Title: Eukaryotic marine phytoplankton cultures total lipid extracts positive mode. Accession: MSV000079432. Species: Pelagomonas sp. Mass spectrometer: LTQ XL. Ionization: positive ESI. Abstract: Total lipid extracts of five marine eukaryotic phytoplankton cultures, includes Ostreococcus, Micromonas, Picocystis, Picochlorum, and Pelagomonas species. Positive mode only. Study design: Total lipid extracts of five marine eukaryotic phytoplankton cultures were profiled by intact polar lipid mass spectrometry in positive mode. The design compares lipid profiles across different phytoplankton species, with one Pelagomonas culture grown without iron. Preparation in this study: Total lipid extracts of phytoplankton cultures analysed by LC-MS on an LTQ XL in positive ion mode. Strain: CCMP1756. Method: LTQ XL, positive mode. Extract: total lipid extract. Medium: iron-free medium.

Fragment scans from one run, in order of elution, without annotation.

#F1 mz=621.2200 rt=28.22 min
# Ion m/z;norm. int.
604.2797;0.06
603.2776;0.18
589.3284;0.02
585.2312;0.03
577.3222;0.02
571.2397;0.02
562.2180;0.11
561.2038;0.23
559.3266;0.04
558.2902;0.09
557.2530;0.25
546.2605;0.02
545.2704;0.39
544.2553;1.00
543.2231;0.15
534.0889;0.03
530.2465;0.02
529.2995;0.06
528.3615;0.01
527.2432;0.03
525.2364;0.02
517.3397;0.02
516.3268;0.05
515.3205;0.02
513.2858;0.02
500.3388;0.02
499.2767;0.04
497.3209;0.02

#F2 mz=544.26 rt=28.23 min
# Ion m/z;norm. int.
526.3081;0.02
525.2151;0.10
517.2949;0.35
516.2637;1.00
501.4146;0.02
500.2333;0.04
499.2236;0.01
497.3621;0.01
485.3381;0.02
472.3672;0.02

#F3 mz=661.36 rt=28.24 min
# Ion m/z;norm. int.
644.3112;0.09
643.3893;0.09
626.4665;0.07
617.4962;0.29
614.7070;0.04
606.3421;0.22
605.3740;1.00
573.6725;0.12
549.4101;0.19
545.1164;0.06
535.3155;0.07
507.3875;0.07
494.4252;0.05
489.1110;0.25
475.4537;0.07
474.1443;0.06
452.4850;0.05
442.1089;0.18
431.4866;0.04
353.0950;0.05
347.3824;0.06
343.2552;0.08
335.2802;0.08
313.1653;0.04
279.0497;0.07
255.2738;0.08
227.1756;0.05
199.1839;0.06

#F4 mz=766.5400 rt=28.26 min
# Ion m/z;norm. int.
750.3532;0.29
749.3347;1.00
705.2625;0.04
661.4454;0.03
623.3421;0.02
617.3356;0.02
573.2776;0.01
529.4626;0.02
485.3611;0.01
441.2755;0.02
423.1893;0.02
397.2042;0.02
378.9138;0.01
353.1539;0.03
343.1981;0.01
336.2209;0.01
335.1830;0.04
317.2250;0.01
309.2517;0.04
299.2384;0.01
292.2199;0.03
291.2817;0.12
279.1762;0.02
265.0600;0.02
255.2188;0.01
247.2659;0.02
235.1684;0.01
221.2294;0.02

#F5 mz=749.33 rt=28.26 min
# Ion m/z;norm. int.
731.4034;0.11
705.5603;0.24
704.9297;0.11
661.4246;0.38
643.2281;0.05
623.3893;0.19
573.3198;0.05
529.3147;0.09
513.2090;0.06
493.2964;0.05
441.2086;0.12
431.0481;0.05
387.2874;0.09
379.1218;0.05
353.2466;0.05
343.2524;0.10
335.2893;0.25
333.3277;0.05
317.2860;0.16
309.1011;0.13
305.0698;0.06
299.1685;0.09
291.2080;1.00
288.9672;0.06
265.1010;0.07
247.2379;0.13
235.1594;0.07
221.1012;0.08

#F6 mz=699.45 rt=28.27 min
# Ion m/z;norm. int.
619.5692;0.12
415.2927;0.12
387.2537;1.00
371.3828;0.09
369.3735;0.38
341.1674;0.11
327.3914;0.08
313.2552;0.09
311.1014;0.10
295.2463;0.43
281.1732;0.14
271.2909;0.10
267.2396;0.15
259.3080;0.12
257.0990;0.14
243.2589;0.08
241.2379;0.11
239.1386;0.10
235.2650;0.08
229.0508;0.13
227.2086;0.09
225.1157;0.13
215.2736;0.10
211.2107;0.19
209.1786;0.13
207.1662;0.12
203.2241;0.26
201.1447;0.16

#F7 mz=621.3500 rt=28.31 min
# Ion m/z;norm. int.
604.2313;0.07
603.2458;0.18
589.3029;0.01
585.2097;0.03
577.3207;0.02
571.2135;0.02
562.2943;0.10
561.1655;0.24
559.2877;0.04
558.3043;0.08
557.2725;0.25
546.2324;0.02
545.2522;0.41
544.2662;1.00
543.4965;0.21
534.3246;0.03
530.2070;0.03
529.2434;0.07
528.4484;0.01
527.2437;0.02
525.2438;0.02
518.3270;0.02
517.2878;0.02
516.2737;0.05
515.3103;0.03
513.2800;0.02
500.3270;0.02
499.3300;0.03

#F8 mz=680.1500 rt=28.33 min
# Ion m/z;norm. int.
678.4962;0.06
668.0262;0.04
663.3644;0.13
662.3682;0.40
661.3463;1.00
660.6412;0.10
653.7686;0.03
648.2377;0.03
644.2066;0.03
643.0765;0.07
624.3098;0.06
623.2524;0.09
622.4845;0.04
621.5224;0.03
619.9196;0.04
619.0841;0.07
605.4159;0.05
596.5897;0.04
595.4835;0.05
573.3476;0.03
567.4697;0.04
561.3831;0.03
513.2437;0.03
507.4930;0.07
506.8045;0.04
490.1542;0.03
489.2481;0.17
320.1284;0.06

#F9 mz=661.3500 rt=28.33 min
# Ion m/z;norm. int.
653.4142;0.08
643.3223;0.07
632.5162;0.04
626.4522;0.10
625.1227;0.08
617.2098;0.08
606.4351;0.19
605.4311;1.00
602.4995;0.10
585.1539;0.05
551.2708;0.04
550.5278;0.12
549.4404;0.15
545.9160;0.06
535.3895;0.08
507.2065;0.13
493.0082;0.06
489.2543;0.36
485.3325;0.05
474.9419;0.13
442.0457;0.12
436.2789;0.05
387.3590;0.04
342.0126;0.05
335.0012;0.05
309.2569;0.04
291.0483;0.19
265.0563;0.06

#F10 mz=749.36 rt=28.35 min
# Ion m/z;norm. int.
705.4609;0.71
704.8483;0.14
661.3739;0.32
623.3309;0.14
617.5113;0.16
535.3143;0.08
529.5306;0.07
485.4219;0.15
441.1516;0.12
425.1352;0.16
424.3124;0.10
397.2032;0.11
387.4167;0.19
379.0718;0.27
361.3856;0.08
353.2634;0.23
343.2814;0.07
335.1500;0.50
323.2504;0.09
309.0984;0.16
299.2867;0.08
291.2696;1.00
289.2221;0.07
279.0081;0.09
265.1142;0.20
262.9963;0.07
235.1084;0.15
221.0710;0.08

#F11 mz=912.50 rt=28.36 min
# Ion m/z;norm. int.
893.7852;0.01
700.6506;0.02
699.5688;1.00
698.7476;0.19
697.4908;0.22
387.2830;0.02

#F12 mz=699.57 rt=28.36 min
# Ion m/z;norm. int.
509.4139;0.08
415.2680;0.10
388.4528;0.09
387.4144;1.00
385.4751;0.14
369.2243;0.28
323.1308;0.09
309.3648;0.13
293.2458;0.09
281.2451;0.22
277.3371;0.10
255.1979;0.14
253.1914;0.12
243.3033;0.12
241.1827;0.25
239.2114;0.12
237.1829;0.16
233.1419;0.09
231.2898;0.11
229.1640;0.10
227.0089;0.18
225.1138;0.12
223.2238;0.10
213.2233;0.10
209.1323;0.08
205.0709;0.09
203.1835;0.19
197.0150;0.21

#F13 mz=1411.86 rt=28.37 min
# Ion m/z;norm. int.
1394.4335;0.20
1391.7909;0.21
1386.9847;0.23
1383.5703;0.18
1382.2295;1.00
1381.0862;0.17
1378.3225;0.21
1377.0898;0.22
1375.7299;0.14
1373.3531;0.13
1371.3547;0.21
1366.8632;0.08
1364.0037;0.14
1359.3958;0.24
1356.3245;0.18
1346.9858;0.16
1342.8542;0.20
1338.2933;0.13
1325.5278;0.22
1323.5294;0.16
1314.0321;0.11
1309.6270;0.11
1301.1143;0.12
1278.0756;0.14
1263.6344;0.18
1129.9144;0.11
1042.5614;0.09
964.7487;0.09

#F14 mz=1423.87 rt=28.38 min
# Ion m/z;norm. int.
1421.9867;0.94
1413.0642;0.32
1409.5161;0.38
1406.2972;0.44
1405.6136;0.37
1404.7323;0.99
1403.7172;0.28
1397.9855;0.27
1395.0217;1.00
1391.3688;0.70
1388.2274;0.29
1387.2260;0.27
1385.9757;0.44
1385.0081;0.63
1382.6931;0.96
1377.6804;0.72
1360.9758;0.27
1356.6018;0.42
1344.6494;0.22
1336.7402;0.22
1332.1616;0.24
1319.0469;0.22
1309.3215;0.25
1307.8042;0.23
1302.2529;0.24
1244.2056;0.50
939.7075;0.42
671.3466;0.25

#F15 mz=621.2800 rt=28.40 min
# Ion m/z;norm. int.
604.2968;0.07
603.2740;0.18
589.4074;0.02
585.1677;0.03
577.3500;0.02
562.3179;0.10
561.2958;0.21
560.4803;0.03
559.2219;0.04
558.2996;0.08
557.2766;0.23
546.2468;0.02
545.2042;0.39
544.2333;1.00
543.3987;0.19
534.1507;0.03
530.2847;0.03
529.2631;0.07
527.3047;0.02
525.3062;0.02
518.3846;0.02
517.3562;0.03
516.3085;0.05
515.3577;0.02
514.5853;0.01
513.3205;0.02
499.2767;0.03
497.2674;0.02

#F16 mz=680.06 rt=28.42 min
# Ion m/z;norm. int.
670.2188;0.03
668.0757;0.03
663.3903;0.06
662.3808;0.42
661.3797;1.00
660.6843;0.12
647.3589;0.04
643.0581;0.04
635.4348;0.05
634.4942;0.04
624.4268;0.05
623.5866;0.09
622.8729;0.05
619.1447;0.08
618.3490;0.04
616.6205;0.03
607.4432;0.03
605.3649;0.03
595.4131;0.05
567.2574;0.06
507.0723;0.16
491.2167;0.03
490.1646;0.05
489.1923;0.18
485.0954;0.05
320.1993;0.05
291.2416;0.03
269.0969;0.03

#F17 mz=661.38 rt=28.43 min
# Ion m/z;norm. int.
655.4911;0.14
644.5550;0.21
643.3981;0.09
642.5003;0.17
617.3892;0.32
606.3795;0.18
605.4566;1.00
587.0206;0.09
573.0583;0.14
550.2340;0.12
549.3765;0.40
544.6846;0.11
535.4204;0.14
507.3451;0.45
489.2752;0.48
479.9471;0.08
475.3708;0.46
474.2223;0.28
442.9033;0.16
381.4026;0.08
337.2044;0.08
335.2734;0.13
323.0340;0.10
317.1845;0.08
291.2629;0.23
289.2975;0.08
283.9009;0.12
269.1332;0.09

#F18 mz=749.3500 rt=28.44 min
# Ion m/z;norm. int.
731.3401;0.12
716.5814;0.11
705.3792;0.60
661.2620;0.21
623.5504;0.16
617.5911;0.10
535.1634;0.07
529.1703;0.13
485.1261;0.12
441.2919;0.09
397.1694;0.21
387.3827;0.07
367.1161;0.09
361.1485;0.11
353.1781;0.14
343.3421;0.28
335.1680;0.41
317.1600;0.14
309.2087;0.27
299.1574;0.12
291.2476;1.00
289.3029;0.08
279.2483;0.10
265.2197;0.16
255.1382;0.09
247.2146;0.25
235.1429;0.10
219.0662;0.08

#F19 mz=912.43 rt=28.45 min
# Ion m/z;norm. int.
894.5887;0.01
893.5550;0.02
700.6767;0.02
699.5524;1.00
698.5811;0.30
697.5031;0.65
387.4097;0.03

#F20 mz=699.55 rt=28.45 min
# Ion m/z;norm. int.
387.3932;1.00
386.4301;0.31
385.3708;0.11
369.3713;0.23
368.4209;0.10
327.3180;0.10
303.3173;0.11
293.3539;0.21
277.2081;0.14
267.2534;0.13
255.2971;0.16
254.2162;0.11
253.2077;0.11
241.1928;0.10
237.0309;0.13
227.2632;0.14
225.0888;0.19
223.1106;0.15
219.0626;0.08
217.1168;0.10
215.2419;0.13
213.2085;0.09
211.2122;0.26
201.2486;0.11
199.1638;0.09
197.2545;0.13
191.2073;0.13
188.9437;0.09

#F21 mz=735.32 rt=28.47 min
# Ion m/z;norm. int.
725.8044;0.08
691.3824;0.59
647.4293;0.44
623.3015;0.50
603.4101;0.38
559.4168;0.19
543.4363;0.08
535.2534;0.11
515.3748;0.27
428.9137;0.08
397.0683;0.09
387.2870;0.15
359.2410;0.10
353.0887;0.27
321.1498;0.43
315.2837;0.09
309.0102;0.28
305.2304;0.16
303.2116;0.14
299.1580;0.22
279.2464;0.16
277.2242;1.00
265.1616;0.21
261.0569;0.09
235.2770;0.10
233.2940;0.19
221.1294;0.20
219.0242;0.10

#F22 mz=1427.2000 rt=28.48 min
# Ion m/z;norm. int.
1414.1530;0.21
1409.6232;0.36
1408.9742;0.30
1407.7343;0.23
1404.3480;0.67
1401.7611;0.26
1399.9897;0.61
1397.9215;0.66
1395.6049;0.83
1394.9990;0.20
1393.7123;0.71
1392.5908;0.38
1388.9137;0.52
1387.1233;0.18
1386.3706;0.50
1385.6378;1.00
1381.1887;0.22
1376.9946;0.36
1366.7950;0.22
1364.8652;0.39
1363.8304;0.18
1360.2354;0.55
1346.0105;0.63
1329.0447;0.33
1270.8624;0.37
1266.4683;0.29
1031.6171;0.33
772.6169;0.23

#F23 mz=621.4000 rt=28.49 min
# Ion m/z;norm. int.
604.2454;0.06
603.3279;0.18
586.3303;0.02
585.1516;0.04
577.3278;0.03
571.2669;0.02
562.2427;0.10
561.2692;0.20
560.5612;0.03
559.3658;0.05
558.2092;0.08
557.2625;0.25
545.2516;0.41
544.2537;1.00
543.2376;0.14
534.2556;0.02
530.3566;0.03
529.2488;0.08
527.3080;0.02
525.3461;0.02
518.3398;0.02
517.2692;0.02
516.2885;0.05
515.2722;0.02
513.3103;0.02
500.2515;0.02
499.2557;0.03
497.2537;0.02

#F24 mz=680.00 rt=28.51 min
# Ion m/z;norm. int.
669.8318;0.03
663.3698;0.09
662.2941;0.35
661.3525;1.00
660.5630;0.13
649.2653;0.03
643.1078;0.05
640.7984;0.03
635.3417;0.04
634.4080;0.03
624.4030;0.03
623.3591;0.08
620.3572;0.05
619.2400;0.06
618.1191;0.06
617.1621;0.03
607.2287;0.04
605.3685;0.03
595.4882;0.03
567.2564;0.08
508.4437;0.03
507.1725;0.16
491.3041;0.03
490.3195;0.03
489.2070;0.12
485.0822;0.04
320.1325;0.07
291.3083;0.03

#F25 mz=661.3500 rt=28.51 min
# Ion m/z;norm. int.
644.7264;0.07
643.3198;0.26
642.3635;0.14
639.0522;0.06
632.1716;0.07
629.6158;0.11
627.4837;0.07
617.6712;0.22
606.4081;0.36
605.2582;1.00
562.6068;0.07
550.5578;0.09
549.3135;0.23
544.6683;0.07
507.2885;0.46
489.2520;0.33
475.3312;0.72
474.3292;0.22
473.4999;0.11
445.4487;0.10
442.9508;0.07
384.1631;0.07
350.1840;0.07
336.1557;0.07
335.0734;0.09
309.1651;0.09
235.0415;0.06
223.2495;0.06

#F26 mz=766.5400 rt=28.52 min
# Ion m/z;norm. int.
750.4205;0.31
749.3203;1.00
747.4922;0.04
734.4794;0.01
733.4537;0.04
705.3888;0.04
677.3246;0.02
661.4277;0.04
623.3243;0.02
485.3272;0.02
467.2347;0.02
441.2191;0.04
423.1109;0.01
407.2989;0.02
397.2836;0.02
387.3536;0.02
379.0864;0.02
353.1162;0.04
343.2105;0.02
335.2427;0.04
309.1400;0.04
299.1906;0.02
292.1898;0.04
291.1988;0.11
277.1927;0.02
265.0222;0.03
247.3084;0.03
221.0982;0.02

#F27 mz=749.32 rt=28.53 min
# Ion m/z;norm. int.
730.2325;0.12
717.3726;0.12
716.5274;0.07
705.4285;0.36
661.5544;0.17
660.5009;0.16
623.3842;0.29
617.4484;0.10
529.4078;0.08
485.2283;0.15
467.2823;0.12
447.0805;0.08
441.2453;0.31
429.3201;0.08
353.2084;0.14
343.2581;0.07
335.1935;0.31
323.3117;0.13
319.3271;0.07
309.2062;0.09
299.2493;0.25
297.1111;0.07
291.9600;0.08
291.3187;1.00
279.2621;0.11
261.2834;0.07
221.1755;0.10
219.2363;0.09

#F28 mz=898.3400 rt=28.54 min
# Ion m/z;norm. int.
881.7959;0.03
880.9084;0.01
879.6970;0.02
878.9327;0.01
699.5366;1.00
698.8087;0.20
697.5466;0.23
601.6498;0.02
599.6076;0.02
387.3476;0.02

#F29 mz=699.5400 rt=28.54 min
# Ion m/z;norm. int.
681.5478;0.06
625.7691;0.08
415.4813;0.07
389.3666;0.06
387.3386;1.00
369.2422;0.20
313.2701;0.14
295.2661;0.15
283.2966;0.08
281.3478;0.11
271.2848;0.08
267.2625;0.07
265.2242;0.07
253.1740;0.07
241.2750;0.20
238.9383;0.09
235.2412;0.06
229.1996;0.08
227.1916;0.05
225.1223;0.12
221.2307;0.08
215.1189;0.12
213.2379;0.11
211.1109;0.05
209.1354;0.07
207.2012;0.05
203.2339;0.18
197.0977;0.09

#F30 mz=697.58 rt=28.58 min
# Ion m/z;norm. int.
387.4041;1.00
385.4415;0.90
309.3447;0.15
307.3523;0.21
295.2793;0.14
293.1823;0.19
275.2516;0.12
271.1374;0.12
267.2725;0.19
265.0909;0.10
261.2152;0.12
257.2453;0.12
253.2418;0.22
249.1598;0.14
241.2026;0.24
235.0962;0.23
229.2841;0.15
227.0280;0.20
225.0825;0.20
221.1239;0.23
220.1614;0.11
213.1148;0.21
211.1479;0.27
209.1642;0.31
207.1902;0.16
201.2423;0.11
197.1723;0.14
195.1979;0.10

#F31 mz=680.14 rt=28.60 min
# Ion m/z;norm. int.
671.9445;0.03
669.6422;0.03
665.8608;0.04
664.3979;0.03
663.3803;0.29
662.3718;0.42
661.4002;1.00
660.5580;0.11
646.6216;0.04
644.0674;0.03
643.0795;0.04
624.3109;0.04
623.2853;0.11
622.6253;0.03
620.2597;0.04
619.2427;0.05
618.4517;0.05
605.3027;0.03
595.4590;0.07
567.3465;0.06
539.7225;0.05
513.3975;0.05
507.2484;0.12
491.2903;0.03
489.2102;0.21
485.1780;0.02
320.2699;0.09
269.0591;0.03

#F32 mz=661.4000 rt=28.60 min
# Ion m/z;norm. int.
643.5111;0.33
642.4247;0.09
617.6907;0.15
606.4229;0.30
605.4350;1.00
603.3073;0.16
599.4672;0.09
550.4046;0.14
549.5911;0.13
535.1861;0.13
507.3242;0.68
493.2905;0.14
490.2652;0.15
489.2715;0.75
475.3145;0.16
474.6885;0.10
443.7304;0.10
443.0237;0.07
442.2722;0.09
336.0187;0.09
335.3226;0.08
317.1959;0.14
315.2301;0.09
305.2265;0.07
299.1721;0.09
291.2526;0.27
269.1346;0.07
219.2311;0.14

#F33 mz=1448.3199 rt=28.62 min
# Ion m/z;norm. int.
1431.2682;0.47
1430.1122;0.19
1429.3639;0.28
1425.9236;0.41
1424.7198;0.23
1423.7064;1.00
1422.5588;0.17
1421.8331;0.67
1419.8737;0.20
1418.4788;0.53
1416.3854;0.45
1413.9067;0.49
1412.0634;0.19
1408.3840;0.17
1407.4662;0.20
1404.6573;0.24
1396.4940;0.93
1394.9489;0.24
1375.0845;0.39
1371.5798;0.59
1358.2983;0.77
1345.6770;0.17
1313.3766;0.25
1279.9087;0.17
1253.3060;0.20
1216.6302;0.17
785.7398;0.18
749.3967;0.18

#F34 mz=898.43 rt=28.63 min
# Ion m/z;norm. int.
699.5549;1.00
698.8007;0.16
697.5264;0.17
387.3548;0.01

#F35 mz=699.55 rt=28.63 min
# Ion m/z;norm. int.
625.4017;0.06
387.4424;1.00
385.4222;0.07
369.2718;0.31
341.3489;0.08
313.3133;0.06
311.1619;0.06
295.3400;0.31
281.2186;0.10
267.1221;0.08
263.2278;0.07
255.2050;0.16
253.1996;0.15
249.1571;0.10
241.2740;0.17
239.1510;0.17
237.1733;0.08
226.9926;0.23
225.1543;0.14
221.1764;0.07
215.0496;0.08
213.1462;0.16
211.1592;0.14
209.0969;0.08
207.1226;0.08
202.9919;0.11
199.1848;0.13
197.1237;0.08

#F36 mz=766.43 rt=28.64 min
# Ion m/z;norm. int.
750.4310;0.18
749.3005;1.00
747.3994;0.11
734.5670;0.03
733.4761;0.07
705.4297;0.06
677.2700;0.03
661.1611;0.02
623.3771;0.02
547.3572;0.02
529.3652;0.02
467.6843;0.02
441.2022;0.02
407.2418;0.05
397.2331;0.02
378.9562;0.02
353.1104;0.03
343.3070;0.02
335.1313;0.04
327.2227;0.03
317.1877;0.02
309.1428;0.03
292.2116;0.02
291.1864;0.10
279.2046;0.02
277.1597;0.03
265.0948;0.02
247.2648;0.02

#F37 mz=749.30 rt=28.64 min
# Ion m/z;norm. int.
731.2659;0.16
730.2004;0.06
716.4120;0.15
705.4538;0.38
661.4999;0.19
660.6758;0.17
623.2216;0.12
617.5816;0.13
521.5836;0.09
485.1872;0.13
441.3777;0.15
425.2441;0.06
397.3105;0.09
379.1444;0.09
361.1138;0.09
353.0906;0.17
343.2409;0.10
335.1437;0.27
323.1108;0.08
317.1414;0.06
309.2985;0.32
291.2042;1.00
289.1771;0.06
278.7604;0.09
273.0456;0.07
265.1443;0.09
247.2468;0.19
235.1613;0.08

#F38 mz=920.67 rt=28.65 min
# Ion m/z;norm. int.
901.5547;0.05
900.5963;0.07
875.6015;0.03
874.6504;0.10
873.6672;0.06
872.5519;0.05
856.5832;0.04
854.7552;0.03
822.5852;0.03
820.4880;0.41
819.4038;1.00
817.4839;0.12
742.9893;0.05
740.6422;0.10
739.5728;0.32
738.6179;0.06
726.0070;0.03
724.9088;0.04
722.5424;0.30
721.4232;0.64
719.5434;0.04
707.0446;0.07
699.5833;0.04
690.8930;0.03
639.7480;0.04
590.3834;0.12
589.7346;0.03
489.3506;0.05

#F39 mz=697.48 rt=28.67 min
# Ion m/z;norm. int.
387.3682;1.00
385.3136;0.72
369.4108;0.22
367.2308;0.11
317.2684;0.13
295.2755;0.15
293.2188;0.18
285.2827;0.19
283.1871;0.10
267.1874;0.16
265.2189;0.12
263.1667;0.13
257.2074;0.11
253.3175;0.12
243.2935;0.10
241.1076;0.16
239.2555;0.23
225.0987;0.18
220.8674;0.14
213.1831;0.26
211.1284;0.21
209.1200;0.13
207.1849;0.15
205.1354;0.13
203.0337;0.28
201.2291;0.25
199.1322;0.13
196.9816;0.28

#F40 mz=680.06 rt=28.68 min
# Ion m/z;norm. int.
663.2421;0.05
662.3039;0.35
661.3951;1.00
660.7319;0.31
648.4720;0.03
647.3674;0.04
644.6225;0.03
637.2007;0.05
636.0255;0.03
633.5707;0.04
624.1913;0.03
623.3359;0.12
622.3002;0.03
619.1060;0.07
618.2073;0.05
616.7455;0.03
605.4910;0.05
595.2834;0.06
567.3445;0.04
539.7643;0.03
508.4199;0.04
507.2884;0.15
506.6783;0.05
490.3578;0.06
489.2327;0.16
484.8385;0.04
465.2083;0.03
320.2072;0.16

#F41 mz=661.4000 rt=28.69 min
# Ion m/z;norm. int.
649.5300;0.07
644.3895;0.10
642.5895;0.09
631.7550;0.08
617.4201;0.06
606.4907;0.35
605.5271;1.00
601.1902;0.07
574.3814;0.13
573.2925;0.07
549.4026;0.40
544.4871;0.06
535.3696;0.07
507.3799;0.22
490.4600;0.07
489.2827;0.86
467.0931;0.08
449.3644;0.06
445.2332;0.07
442.9231;0.08
442.0395;0.08
423.4666;0.09
416.4061;0.06
334.8425;0.13
291.2056;0.10
289.3021;0.08
235.0717;0.06
221.9951;0.08

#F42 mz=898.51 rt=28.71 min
# Ion m/z;norm. int.
700.6434;0.02
699.5689;1.00
698.7267;0.18
697.5321;0.16
387.2318;0.02

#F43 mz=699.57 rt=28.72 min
# Ion m/z;norm. int.
607.6201;0.05
388.2805;0.05
387.2828;1.00
369.3084;0.15
311.3099;0.04
309.3380;0.08
295.2830;0.16
285.1604;0.11
281.3209;0.07
267.2357;0.12
253.2566;0.10
242.9658;0.13
241.2299;0.06
239.1275;0.15
235.2482;0.10
229.1854;0.06
225.2531;0.09
223.1932;0.10
221.1440;0.05
215.1102;0.08
213.1503;0.12
211.1435;0.16
209.0764;0.05
207.0730;0.07
205.0111;0.04
203.0864;0.15
199.1835;0.10
197.1583;0.07

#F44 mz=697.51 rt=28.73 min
# Ion m/z;norm. int.
679.7321;0.22
387.3614;0.81
385.4396;1.00
367.2382;0.30
333.3471;0.20
323.2737;0.18
311.2893;0.19
309.3828;0.27
295.2394;0.30
293.1735;0.37
283.1761;0.28
261.2032;0.19
255.1976;0.33
253.2132;0.31
251.2734;0.24
241.2254;0.39
239.2762;0.36
227.0294;0.21
225.2841;0.34
223.2044;0.27
221.2553;0.27
219.0566;0.39
215.2097;0.22
212.9872;0.33
211.1048;0.26
209.0732;0.23
201.0356;0.48
199.1031;0.33

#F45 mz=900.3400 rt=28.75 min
# Ion m/z;norm. int.
701.6441;0.12
700.5159;0.51
699.5367;1.00
601.5510;0.01
387.3757;0.01

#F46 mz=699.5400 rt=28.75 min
# Ion m/z;norm. int.
643.5244;0.09
625.4562;0.09
388.3833;0.20
387.3752;1.00
385.3910;0.08
369.4199;0.20
295.1601;0.42
282.7293;0.08
257.0502;0.10
244.9419;0.14
239.1508;0.12
237.1555;0.09
235.2160;0.09
229.2005;0.09
227.0750;0.16
225.2233;0.29
221.1519;0.16
217.1554;0.12
215.1151;0.15
213.2348;0.14
211.1015;0.11
209.1064;0.16
207.1830;0.08
203.1058;0.16
201.1725;0.11
199.1338;0.16
197.1056;0.11
195.0247;0.08

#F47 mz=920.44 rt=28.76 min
# Ion m/z;norm. int.
901.7014;0.04
900.8917;0.03
874.7115;0.03
873.6701;0.04
872.6566;0.05
822.4607;0.03
820.4915;0.47
819.4886;1.00
818.6401;0.25
817.4791;0.34
742.8271;0.05
740.5240;0.11
739.4291;0.37
737.4950;0.09
725.8970;0.03
722.5731;0.28
721.5003;0.73
720.5114;0.09
719.5354;0.15
708.0618;0.03
706.9617;0.04
700.6356;0.04
699.6439;0.05
639.7203;0.03
591.3282;0.03
590.2784;0.20
516.3450;0.03
489.2874;0.06

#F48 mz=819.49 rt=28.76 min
# Ion m/z;norm. int.
722.5447;0.40
721.5832;1.00
720.6303;0.22
719.7591;0.02
507.3940;0.01
489.3475;0.03

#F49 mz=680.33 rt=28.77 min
# Ion m/z;norm. int.
667.5524;0.01
665.2457;0.01
663.3434;1.00
662.4256;0.23
661.3358;0.26
649.4529;0.02
644.1273;0.02
643.1733;0.02
641.9070;0.01
635.2952;0.01
624.5920;0.02
623.5043;0.03
622.8495;0.02
620.1304;0.02
619.1839;0.05
607.3892;0.01
606.5793;0.01
597.5276;0.01
596.3630;0.02
567.2111;0.03
513.3000;0.03
512.4420;0.01
507.3479;0.02
490.2755;0.01
489.2676;0.02
320.2492;0.01

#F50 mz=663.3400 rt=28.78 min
# Ion m/z;norm. int.
649.4796;0.06
635.2322;0.03
631.1873;0.04
620.0381;0.07
618.3345;0.07
616.1148;0.04
607.3467;1.00
606.3680;0.41
551.1790;0.39
549.4778;0.04
545.0398;0.07
508.4404;0.04
507.3916;0.03
495.2661;0.13
490.3107;0.10
476.4198;0.03
475.2798;0.05
426.8820;0.03
416.8492;0.04
343.4169;0.06
340.0677;0.03
291.1614;0.04
270.0166;0.03
236.1352;0.03
225.2496;0.12
220.8949;0.06
212.0154;0.04
183.0348;0.05

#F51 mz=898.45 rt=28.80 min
# Ion m/z;norm. int.
699.5358;1.00
698.6761;0.32
697.5361;0.40
387.3351;0.01
